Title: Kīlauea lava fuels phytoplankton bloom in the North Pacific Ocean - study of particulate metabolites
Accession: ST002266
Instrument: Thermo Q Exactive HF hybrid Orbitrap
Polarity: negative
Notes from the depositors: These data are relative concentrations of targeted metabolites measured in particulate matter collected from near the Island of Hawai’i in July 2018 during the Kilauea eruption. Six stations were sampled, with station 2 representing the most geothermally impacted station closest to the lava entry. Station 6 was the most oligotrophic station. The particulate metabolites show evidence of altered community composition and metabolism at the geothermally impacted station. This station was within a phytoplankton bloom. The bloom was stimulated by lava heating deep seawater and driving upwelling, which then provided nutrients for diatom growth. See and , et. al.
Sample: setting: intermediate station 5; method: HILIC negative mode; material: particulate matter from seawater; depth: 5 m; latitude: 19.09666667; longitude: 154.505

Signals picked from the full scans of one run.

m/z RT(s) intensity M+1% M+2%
114.935 1129 3.7e5 - -
107.035 1131 4.5e5 - -
106.040 1134 1.2e6 - -
61.000 1136 5.7e5 - -
238.892 1137 9.7e5 - -
60.983 1137 5.3e5 - -
116.927 1142 8.0e5 - -
60.983 1143 5.0e5 - -
132.983 1144 1.1e6 - -
123.901 1147 8.1e5 - -
94.979 1149 1.5e6 - -
60.983 1149 7.4e5 - -
60.869 1149 3.9e5 - -
132.983 1151 1.1e6 - -
61.002 1152 3.6e5 - -
106.040 1154 1.4e6 - -
107.035 1154 5.8e5 - -
132.056 1154 4.0e5 - -
60.869 1155 4.0e5 - -
132.983 1158 1.2e6 - -
60.983 1164 6.3e5 - -
346.872 1164 3.4e5 - -
109.040 1165 5.5e5 - -
83.024 1165 4.5e5 - -
106.040 1165 1.1e6 - -
107.035 1165 5.3e5 - -
106.040 1170 1.4e6 - -
206.952 1171 4.5e5 - -
133.984 1172 3.9e5 - -
60.869 1172 3.7e5 - -
132.983 1178 1.2e6 - -
60.983 1179 5.7e5 - -
157.015 1179 4.2e5 - -
61.002 1179 3.6e5 - -
106.040 1184 1.8e6 - -
107.035 1184 7.4e5 - -
109.040 1184 6.6e5 - -
132.056 1184 4.6e5 - -
102.988 1185 7.5e5 - -
60.983 1187 4.5e5 - -
94.979 1190 1.6e6 - -
60.983 1192 6.4e5 - -
135.944 1196 7.9e5 - -
60.983 1196 4.8e5 - -
60.869 1199 4.6e5 - -
61.995 1209 5.8e6 - -
96.959 1210 1.1e6 - -
106.040 1211 1.4e6 - -
107.035 1211 6.5e5 - -
83.024 1211 5.6e5 - -
60.983 1212 6.7e5 - -
132.983 1213 1.2e6 - -
123.901 1215 7.7e5 - -
148.961 1216 8.6e5 - -
107.035 1222 7.3e5 - -
109.040 1222 5.5e5 - -
61.001 1229 7.1e5 - -
133.984 1229 3.4e5 - -
132.983 1232 1.3e6 - -
106.040 1238 1.3e6 - -
107.035 1238 5.4e5 - -
190.974 1238 3.8e5 - -
60.983 1240 5.7e5 - -
114.935 1241 3.5e5 - -
132.983 1242 1.2e6 - -
96.959 1242 8.3e5 - -
123.901 1242 7.5e5 - -
60.983 1242 4.9e5 - -
102.988 1250 8.8e5 - -
106.040 1252 1.3e6 - -
60.983 1252 6.4e5 - -
107.035 1252 5.5e5 - -
83.024 1252 5.4e5 - -
109.040 1252 4.9e5 - -
114.935 1253 3.7e5 - -
132.983 1254 1.3e6 - -
94.979 1255 1.4e6 - -
283.264 1259 3.6e5 - -
106.040 1264 1.0e6 - -
74.993 1265 5.7e6 - -
90.970 1267 4.2e6 - -
134.981 1267 4.0e5 17 -
60.983 1268 6.4e5 - -
60.869 1269 4.5e5 - -
61.115 1269 4.5e5 - -
62.996 1270 4.3e6 - -
75.993 1272 8.1e5 - -
132.983 1273 1.2e6 - -
133.984 1275 3.7e5 - -
107.035 1280 5.8e5 - -
60.983 1283 6.5e5 - -
135.944 1290 1.4e6 - -
137.940 1290 5.3e5 - -
114.935 1290 3.5e5 - -
83.024 1292 9.7e6 - -
68.013 1292 8.2e6 - -
106.040 1292 6.7e6 5 -
65.013 1292 5.5e6 - -
109.040 1292 4.1e6 - -
122.035 1292 3.7e6 - -
107.035 1292 3.5e6 - -
91.029 1292 3.1e6 - -
92.024 1292 2.6e6 - -
107.024 1292 2.5e6 - -
134.035 1292 2.5e6 - -
82.029 1292 1.9e6 - -
148.051 1292 1.7e6 - -
136.051 1292 1.7e6 - -
137.035 1292 1.6e6 - -
121.040 1292 1.3e6 - -
110.035 1292 1.2e6 - -
105.045 1292 1.2e6 - -
131.035 1292 1.1e6 - -
152.046 1292 1.1e6 - -
97.040 1292 1.1e6 - -
124.051 1292 1.0e6 - -
80.916 1292 1.0e6 - -
145.051 1292 9.8e5 - -
81.045 1292 9.1e5 - -
163.062 1292 8.9e5 - -
118.040 1292 8.4e5 - -
78.918 1292 8.2e5 - -
121.051 1292 7.7e5 - -
132.056 1292 7.5e5 - -
123.055 1292 7.5e5 - -
130.040 1292 7.4e5 - -
140.046 1292 7.3e5 - -
117.020 1292 7.2e5 - -
120.056 1292 7.1e5 - -
133.051 1292 6.8e5 - -
175.062 1292 6.4e5 - -
162.067 1292 4.7e5 - -
157.051 1292 4.2e5 - -
63.961 1292 3.4e5 - -
